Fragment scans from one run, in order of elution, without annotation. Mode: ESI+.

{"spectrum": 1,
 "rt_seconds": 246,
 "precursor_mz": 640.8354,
 "mass_to_charge": [70.065, 136.076, 212.139, 226.118, 252.134, 261.123, 263.139, 264.142, 323.171, 436.257, 462.270, 505.311, 533.308, 585.302],
 "intensity": [14, 14, 9, 7, 11, 8, 100, 20, 26, 9, 8, 11, 22, 13]}

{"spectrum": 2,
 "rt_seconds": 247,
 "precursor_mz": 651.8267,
 "mass_to_charge": [70.066, 136.076, 212.139, 233.130, 252.132, 261.123, 263.139, 264.143, 323.172, 505.315, 533.307, 570.296, 570.800, 585.302],
 "intensity": [21, 34, 9, 19, 9, 14, 100, 13, 15, 13, 16, 18, 10, 13]}

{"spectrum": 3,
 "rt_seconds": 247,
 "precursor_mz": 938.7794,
 "mass_to_charge": [126.055, 136.077, 147.077, 204.085, 226.121, 227.104, 244.129, 355.162, 356.166, 389.180, 390.185, 614.288, 632.304, 857.407],
 "intensity": [13, 13, 20, 15, 18, 18, 100, 35, 11, 41, 14, 23, 14, 16]}

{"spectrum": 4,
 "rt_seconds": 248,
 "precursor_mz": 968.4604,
 "mass_to_charge": [136.076, 166.086, 181.097, 226.118, 265.119, 267.134, 275.103, 292.129, 355.162, 389.181, 488.250, 517.241, 614.293, 842.404],
 "intensity": [87, 24, 29, 63, 20, 68, 21, 100, 50, 68, 35, 20, 34, 22]}

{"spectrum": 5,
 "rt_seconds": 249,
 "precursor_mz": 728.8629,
 "mass_to_charge": [70.066, 127.086, 136.075, 155.081, 263.139, 264.141, 300.134, 318.143, 323.170, 462.268, 533.305, 570.293, 570.795, 585.300],
 "intensity": [11, 6, 6, 16, 100, 18, 6, 5, 9, 5, 8, 12, 9, 10]}

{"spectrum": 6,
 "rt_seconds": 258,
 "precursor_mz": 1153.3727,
 "mass_to_charge": [70.067, 279.139, 280.142, 544.284, 662.374, 818.110, 835.447, 836.447, 934.511, 982.540, 983.041, 1079.591, 1080.095, 1080.597],
 "intensity": [6, 100, 16, 9, 6, 7, 10, 6, 6, 7, 8, 14, 15, 11]}

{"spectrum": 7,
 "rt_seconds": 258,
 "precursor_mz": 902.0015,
 "mass_to_charge": [120.083, 126.058, 167.121, 195.116, 318.150, 341.186, 438.241, 474.268, 535.293, 614.337, 632.351, 662.376, 662.877, 729.402],
 "intensity": [60, 87, 56, 92, 69, 58, 98, 66, 92, 56, 61, 91, 79, 100]}

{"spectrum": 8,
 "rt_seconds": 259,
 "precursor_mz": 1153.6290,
 "mass_to_charge": [70.067, 195.118, 279.140, 280.143, 544.286, 662.374, 818.109, 835.450, 875.477, 982.545, 983.042, 1079.593, 1080.097, 1080.598],
 "intensity": [7, 6, 100, 15, 9, 7, 6, 11, 6, 8, 8, 13, 14, 9]}

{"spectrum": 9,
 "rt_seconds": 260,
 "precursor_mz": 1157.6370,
 "mass_to_charge": [70.067, 195.116, 279.139, 280.143, 544.285, 818.106, 835.451, 850.792, 982.540, 983.043, 1079.595, 1080.097, 1080.601, 1081.100],
 "intensity": [6, 7, 100, 19, 8, 6, 10, 6, 6, 8, 10, 12, 10, 6]}

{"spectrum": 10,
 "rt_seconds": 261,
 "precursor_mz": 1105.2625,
 "mass_to_charge": [279.139, 376.193, 377.197, 473.248, 474.251, 570.302, 571.304, 667.356, 668.358, 714.393, 818.112, 850.461, 861.464, 862.467],
 "intensity": [27, 92, 19, 100, 27, 66, 19, 58, 22, 17, 21, 16, 62, 31]}

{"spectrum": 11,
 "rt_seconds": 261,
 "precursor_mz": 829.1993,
 "mass_to_charge": [120.084, 195.116, 279.139, 302.156, 323.177, 376.194, 377.196, 473.247, 474.250, 570.303, 667.354, 668.357, 714.392, 714.893],
 "intensity": [23, 27, 61, 38, 38, 100, 24, 95, 29, 51, 78, 31, 81, 49]}

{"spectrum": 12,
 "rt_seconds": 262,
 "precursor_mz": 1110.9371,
 "mass_to_charge": [279.139, 376.193, 377.197, 473.248, 474.251, 570.301, 571.306, 667.356, 668.358, 714.393, 861.464, 862.466, 1104.928, 1105.259],
 "intensity": [22, 87, 22, 100, 24, 54, 20, 52, 23, 17, 60, 33, 21, 18]}

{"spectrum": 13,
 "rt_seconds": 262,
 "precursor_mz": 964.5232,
 "mass_to_charge": [195.116, 279.140, 302.154, 323.178, 376.193, 377.197, 473.248, 474.252, 570.299, 571.307, 667.355, 668.356, 861.463, 862.465],
 "intensity": [21, 37, 20, 22, 100, 20, 93, 41, 51, 23, 55, 22, 48, 23]}

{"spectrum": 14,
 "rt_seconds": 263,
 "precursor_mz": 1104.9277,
 "mass_to_charge": [279.140, 376.194, 377.197, 473.248, 474.251, 570.302, 571.306, 667.356, 668.360, 714.392, 818.111, 861.465, 862.466, 875.475],
 "intensity": [29, 98, 23, 100, 26, 56, 19, 53, 22, 15, 19, 57, 26, 15]}

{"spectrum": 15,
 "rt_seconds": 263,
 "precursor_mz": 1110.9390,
 "mass_to_charge": [264.175, 279.138, 376.194, 377.196, 473.248, 474.250, 570.302, 571.301, 667.355, 668.358, 861.464, 862.464, 1104.927, 1105.260],
 "intensity": [16, 23, 80, 18, 100, 25, 57, 20, 51, 20, 69, 29, 20, 16]}

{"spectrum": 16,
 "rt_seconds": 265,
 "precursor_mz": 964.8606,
 "mass_to_charge": [116.074, 195.117, 438.242, 535.297, 614.341, 632.350, 714.392, 729.406, 730.408, 875.477, 875.982, 876.480, 940.530, 941.031],
 "intensity": [29, 32, 65, 72, 42, 48, 34, 100, 41, 65, 54, 48, 38, 44]}

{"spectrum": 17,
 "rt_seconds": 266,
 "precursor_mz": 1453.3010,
 "mass_to_charge": [438.244, 535.298, 536.301, 614.341, 632.352, 633.355, 729.407, 730.410, 731.412, 876.478, 877.481, 1259.024, 1259.359, 1259.693],
 "intensity": [23, 40, 13, 15, 26, 11, 100, 47, 14, 12, 7, 6, 9, 8]}

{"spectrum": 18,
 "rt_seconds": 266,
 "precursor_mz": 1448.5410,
 "mass_to_charge": [438.244, 535.298, 536.301, 614.341, 632.352, 633.356, 729.406, 730.410, 731.413, 876.478, 877.481, 1259.024, 1259.358, 1259.693],
 "intensity": [21, 37, 11, 15, 27, 10, 100, 41, 10, 12, 6, 9, 9, 7]}

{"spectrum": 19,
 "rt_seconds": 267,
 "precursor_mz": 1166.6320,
 "mass_to_charge": [116.073, 318.151, 438.243, 535.298, 536.301, 557.317, 614.342, 632.353, 729.406, 730.410, 875.477, 875.980, 876.479, 1166.625],
 "intensity": [29, 23, 57, 64, 23, 24, 40, 45, 100, 47, 24, 22, 40, 37]}

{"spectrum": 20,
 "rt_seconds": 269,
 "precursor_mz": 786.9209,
 "mass_to_charge": [84.047, 86.100, 130.052, 147.079, 200.144, 228.139, 240.102, 241.087, 258.114, 259.114, 276.124, 375.195, 534.306, 534.804],
 "intensity": [10, 14, 38, 60, 38, 24, 14, 56, 100, 16, 45, 14, 20, 13]}

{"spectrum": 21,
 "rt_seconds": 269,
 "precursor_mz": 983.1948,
 "mass_to_charge": [155.084, 173.096, 212.107, 230.118, 302.155, 587.291, 684.350, 729.412, 781.400, 850.460, 851.461, 878.456, 879.460, 900.483],
 "intensity": [53, 100, 32, 64, 50, 48, 58, 34, 39, 63, 33, 54, 36, 35]}

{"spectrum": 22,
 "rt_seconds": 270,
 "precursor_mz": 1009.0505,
 "mass_to_charge": [126.058, 155.084, 195.116, 279.141, 280.146, 302.156, 662.376, 843.977, 850.465, 940.529, 941.037, 941.532, 982.538, 983.049],
 "intensity": [12, 12, 16, 100, 15, 20, 14, 13, 20, 23, 29, 18, 16, 17]}

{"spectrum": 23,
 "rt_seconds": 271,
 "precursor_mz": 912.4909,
 "mass_to_charge": [155.085, 195.117, 279.140, 302.155, 323.178, 376.193, 473.246, 570.302, 667.357, 668.360, 850.460, 851.468, 861.466, 862.470],
 "intensity": [43, 47, 57, 72, 40, 100, 100, 69, 98, 43, 69, 39, 83, 41]}

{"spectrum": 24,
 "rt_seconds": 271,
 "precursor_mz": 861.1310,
 "mass_to_charge": [70.067, 136.078, 195.116, 217.138, 279.139, 302.154, 376.194, 377.198, 473.249, 570.300, 667.356, 668.363, 696.386, 697.387],
 "intensity": [23, 24, 39, 23, 38, 32, 100, 22, 72, 52, 88, 32, 78, 35]}

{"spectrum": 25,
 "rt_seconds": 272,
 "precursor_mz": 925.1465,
 "mass_to_charge": [120.083, 136.078, 155.085, 195.118, 279.140, 300.140, 376.194, 473.247, 570.307, 667.359, 819.091, 819.423, 820.089, 861.466],
 "intensity": [56, 70, 78, 37, 47, 40, 100, 70, 41, 47, 44, 69, 43, 45]}

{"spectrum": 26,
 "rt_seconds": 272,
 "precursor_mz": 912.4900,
 "mass_to_charge": [155.084, 195.116, 279.140, 302.156, 323.177, 376.194, 473.246, 474.257, 570.300, 667.354, 668.360, 850.458, 861.465, 862.467],
 "intensity": [45, 41, 54, 59, 46, 100, 95, 38, 53, 89, 36, 69, 81, 37]}

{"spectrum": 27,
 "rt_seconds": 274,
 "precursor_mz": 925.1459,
 "mass_to_charge": [120.083, 136.079, 155.085, 195.115, 217.141, 279.137, 323.180, 376.194, 473.249, 756.396, 819.091, 819.757, 820.096, 922.023],
 "intensity": [58, 100, 42, 26, 29, 29, 28, 38, 35, 29, 28, 26, 28, 36]}

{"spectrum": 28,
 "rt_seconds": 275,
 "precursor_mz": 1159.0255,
 "mass_to_charge": [116.073, 195.117, 226.123, 341.189, 438.243, 472.228, 535.297, 536.297, 614.341, 632.354, 729.405, 730.411, 732.386, 876.475],
 "intensity": [22, 19, 30, 21, 64, 21, 66, 24, 43, 51, 100, 40, 20, 39]}

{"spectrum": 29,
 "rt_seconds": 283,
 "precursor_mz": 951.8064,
 "mass_to_charge": [86.098, 91.057, 110.074, 120.084, 129.105, 136.079, 137.081, 159.094, 201.128, 212.106, 297.199, 718.343, 774.888, 775.384],
 "intensity": [21, 8, 16, 51, 11, 100, 7, 8, 14, 14, 10, 10, 10, 8]}

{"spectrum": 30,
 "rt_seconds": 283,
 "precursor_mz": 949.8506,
 "mass_to_charge": [86.099, 110.074, 119.053, 120.084, 129.104, 136.079, 137.082, 159.094, 201.128, 212.110, 279.103, 297.200, 718.343, 774.890],
 "intensity": [23, 20, 11, 62, 13, 100, 10, 11, 11, 17, 11, 12, 13, 10]}

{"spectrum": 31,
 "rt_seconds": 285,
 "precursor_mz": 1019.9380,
 "mass_to_charge": [86.099, 110.075, 120.083, 129.105, 136.078, 159.094, 201.127, 212.107, 279.104, 297.198, 325.192, 612.796, 718.340, 774.883],
 "intensity": [22, 19, 55, 14, 100, 11, 11, 16, 10, 13, 14, 12, 11, 13]}

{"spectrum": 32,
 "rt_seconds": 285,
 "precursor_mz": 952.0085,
 "mass_to_charge": [86.099, 110.074, 120.084, 129.105, 136.078, 137.082, 159.094, 201.127, 212.107, 279.102, 297.199, 325.193, 718.342, 789.931],
 "intensity": [14, 15, 47, 10, 100, 9, 9, 10, 11, 8, 9, 8, 10, 8]}

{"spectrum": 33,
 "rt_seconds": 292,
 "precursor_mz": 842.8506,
 "mass_to_charge": [70.066, 86.099, 110.074, 120.083, 129.105, 130.068, 136.078, 159.094, 201.128, 212.103, 267.154, 596.827, 733.380, 733.885],
 "intensity": [11, 23, 23, 81, 15, 10, 100, 13, 18, 12, 11, 10, 15, 13]}

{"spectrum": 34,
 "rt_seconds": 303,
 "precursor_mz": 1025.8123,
 "mass_to_charge": [86.098, 110.073, 120.084, 121.086, 129.104, 130.067, 136.078, 137.082, 159.094, 199.182, 201.127, 212.107, 733.391, 789.925],
 "intensity": [23, 9, 41, 8, 13, 15, 100, 12, 27, 16, 9, 12, 12, 12]}

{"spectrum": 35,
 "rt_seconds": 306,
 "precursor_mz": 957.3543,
 "mass_to_charge": [86.098, 119.051, 120.083, 121.087, 129.105, 130.067, 136.078, 159.095, 201.130, 212.106, 274.122, 733.380, 789.933, 790.431],
 "intensity": [12, 10, 66, 9, 12, 17, 100, 17, 10, 11, 11, 9, 14, 14]}

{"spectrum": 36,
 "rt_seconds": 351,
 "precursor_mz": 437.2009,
 "mass_to_charge": [95.050, 95.089, 136.077, 169.052, 303.125, 304.129, 437.200],
 "intensity": [1, 1, 2, 2, 21, 2, 100]}

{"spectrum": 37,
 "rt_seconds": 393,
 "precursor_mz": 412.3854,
 "mass_to_charge": [85.068, 102.092, 255.237, 256.238, 272.261, 312.295, 313.298, 356.321, 371.166, 412.386],
 "intensity": [6, 6, 82, 13, 14, 100, 23, 4, 3, 44]}

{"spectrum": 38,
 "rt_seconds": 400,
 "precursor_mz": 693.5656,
 "mass_to_charge": [184.077, 308.300, 326.311, 327.311, 534.535, 550.527, 551.534, 552.543, 553.545, 554.549],
 "intensity": [3, 3, 9, 4, 4, 18, 4, 100, 40, 8]}

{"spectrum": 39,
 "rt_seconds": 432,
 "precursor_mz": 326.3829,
 "mass_to_charge": [77.009, 80.950, 186.225, 326.381],
 "intensity": [4, 8, 35, 100]}

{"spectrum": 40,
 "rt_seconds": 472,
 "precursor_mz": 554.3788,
 "mass_to_charge": [117.093, 313.205, 551.633, 552.643, 554.379],
 "intensity": [5, 5, 8, 6, 100]}

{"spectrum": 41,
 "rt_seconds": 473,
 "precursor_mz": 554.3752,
 "mass_to_charge": [331.210, 505.335, 554.375],
 "intensity": [6, 5, 100]}

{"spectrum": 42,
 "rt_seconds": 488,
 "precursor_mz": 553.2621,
 "mass_to_charge": [419.187, 420.190, 550.634, 551.641, 553.261],
 "intensity": [9, 4, 19, 13, 100]}

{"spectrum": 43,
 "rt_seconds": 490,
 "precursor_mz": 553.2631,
 "mass_to_charge": [199.135, 311.300, 419.184, 550.631, 551.361, 551.631, 553.261],
 "intensity": [5, 5, 7, 43, 4, 17, 100]}

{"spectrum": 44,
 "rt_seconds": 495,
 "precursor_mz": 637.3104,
 "mass_to_charge": [147.118, 239.052, 295.111, 337.028, 393.090, 394.094, 469.120, 525.184, 526.190, 581.248, 582.253, 583.255, 634.514, 637.313],
 "intensity": [5, 6, 3, 26, 34, 4, 8, 42, 10, 100, 31, 4, 3, 29]}

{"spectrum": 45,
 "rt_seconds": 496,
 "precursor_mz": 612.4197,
 "mass_to_charge": [310.311, 313.200, 332.213, 389.254, 390.262, 425.402, 505.335, 594.465, 612.418],
 "intensity": [3, 4, 3, 8, 4, 6, 5, 3, 100]}

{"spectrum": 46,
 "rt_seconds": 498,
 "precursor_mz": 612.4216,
 "mass_to_charge": [117.095, 184.075, 389.255, 425.397, 447.296, 448.304, 503.322, 505.336, 563.384, 612.419],
 "intensity": [4, 4, 6, 6, 5, 2, 2, 4, 3, 100]}

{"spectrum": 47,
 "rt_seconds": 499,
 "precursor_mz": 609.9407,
 "mass_to_charge": [155.009, 175.132, 184.078, 331.216, 389.254, 425.404, 447.301, 448.302, 505.359],
 "intensity": [22, 34, 100, 29, 34, 50, 39, 30, 27]}

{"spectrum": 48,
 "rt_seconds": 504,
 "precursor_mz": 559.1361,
 "mass_to_charge": [223.067, 224.068, 225.061, 269.000, 285.012, 287.008, 299.067, 300.067, 301.064, 355.075, 356.077, 357.069, 358.072, 559.135],
 "intensity": [14, 7, 9, 4, 6, 8, 8, 4, 10, 7, 7, 17, 5, 100]}

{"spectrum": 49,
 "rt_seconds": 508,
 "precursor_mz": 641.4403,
 "mass_to_charge": [244.846, 389.253, 447.296, 505.343, 563.380, 621.425, 638.430, 641.438],
 "intensity": [3, 6, 7, 10, 6, 5, 3, 100]}

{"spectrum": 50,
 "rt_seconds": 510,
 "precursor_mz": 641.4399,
 "mass_to_charge": [331.219, 389.254, 447.306, 505.341, 506.335, 563.384, 621.428, 641.440],
 "intensity": [3, 6, 6, 4, 3, 5, 4, 100]}

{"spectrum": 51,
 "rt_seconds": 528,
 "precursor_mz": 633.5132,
 "mass_to_charge": [127.115, 155.146, 184.076, 257.212, 271.230, 272.238, 285.244, 350.254, 355.285, 411.349, 467.409, 468.420, 489.392, 633.511],
 "intensity": [11, 8, 6, 6, 23, 6, 29, 10, 9, 7, 7, 8, 7, 100]}

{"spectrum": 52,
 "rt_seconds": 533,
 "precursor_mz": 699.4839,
 "mass_to_charge": [125.002, 184.076, 311.260, 311.297, 337.275, 338.285, 561.495, 562.498, 699.478],
 "intensity": [3, 100, 7, 3, 14, 4, 25, 5, 35]}

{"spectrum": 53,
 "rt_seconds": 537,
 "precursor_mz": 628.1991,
 "mass_to_charge": [223.066, 224.067, 225.046, 267.001, 281.054, 285.013, 299.064, 300.066, 341.020, 355.073, 356.073, 357.070, 359.031, 371.105],
 "intensity": [50, 12, 25, 19, 22, 36, 43, 11, 13, 100, 37, 18, 24, 21]}

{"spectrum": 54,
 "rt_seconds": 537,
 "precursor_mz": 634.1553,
 "mass_to_charge": [223.065, 224.065, 225.061, 227.041, 269.001, 283.051, 301.061, 355.072, 356.074, 357.070, 358.071, 359.066, 467.413, 634.154],
 "intensity": [8, 8, 7, 5, 6, 5, 5, 7, 11, 20, 10, 5, 5, 100]}

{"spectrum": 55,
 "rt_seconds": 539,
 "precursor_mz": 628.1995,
 "mass_to_charge": [223.065, 225.045, 267.003, 281.053, 285.012, 299.065, 300.065, 301.063, 341.023, 355.073, 356.074, 357.070, 359.031, 371.106],
 "intensity": [42, 20, 16, 14, 34, 37, 16, 13, 14, 100, 38, 18, 27, 17]}

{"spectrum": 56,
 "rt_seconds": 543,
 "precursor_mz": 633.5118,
 "mass_to_charge": [155.145, 223.068, 280.267, 301.056, 355.288, 357.072, 377.270, 383.321, 439.381, 461.368, 467.407, 489.391, 517.429, 633.509],
 "intensity": [7, 12, 6, 7, 9, 8, 11, 7, 11, 11, 7, 7, 6, 100]}

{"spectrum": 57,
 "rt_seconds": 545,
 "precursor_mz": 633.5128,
 "mass_to_charge": [109.102, 223.066, 301.064, 302.060, 355.289, 356.074, 356.291, 377.267, 383.319, 411.351, 439.377, 467.416, 495.447, 633.509],
 "intensity": [7, 8, 8, 9, 12, 7, 8, 7, 8, 15, 12, 15, 9, 100]}

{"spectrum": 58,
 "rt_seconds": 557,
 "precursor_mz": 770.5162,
 "mass_to_charge": [120.967, 164.010, 184.075, 185.078, 310.314, 339.294, 626.527, 627.536, 628.542, 629.495, 727.473, 728.475, 770.513],
 "intensity": [4, 8, 100, 4, 4, 4, 12, 10, 5, 5, 11, 6, 9]}

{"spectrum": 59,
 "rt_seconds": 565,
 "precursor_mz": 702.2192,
 "mass_to_charge": [184.075, 223.066, 225.046, 281.053, 285.012, 299.064, 341.018, 355.073, 356.073, 357.071, 359.031, 360.031, 371.104, 429.091],
 "intensity": [87, 44, 18, 18, 27, 39, 19, 100, 40, 16, 31, 14, 23, 25]}

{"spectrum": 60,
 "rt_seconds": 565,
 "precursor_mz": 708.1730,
 "mass_to_charge": [184.075, 185.077, 223.067, 225.061, 287.011, 299.068, 301.060, 343.018, 355.074, 356.072, 357.072, 358.070, 361.029, 708.174],
 "intensity": [92, 9, 4, 6, 4, 5, 6, 5, 8, 10, 12, 13, 7, 100]}

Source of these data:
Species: Homo sapiens
Acquired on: maXis
Preparation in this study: Saliva extracted with standard methanol extraction; C18 reversed-phase UHPLC, Bruker maXis Impact, positive mode LC-MS/MS, 12 min gradient.
Run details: extract: methanol; time: time point 6; material: saliva
Study: SEED - Saliva Metabolomics
Keywords: SEED, Saliva
MassIVE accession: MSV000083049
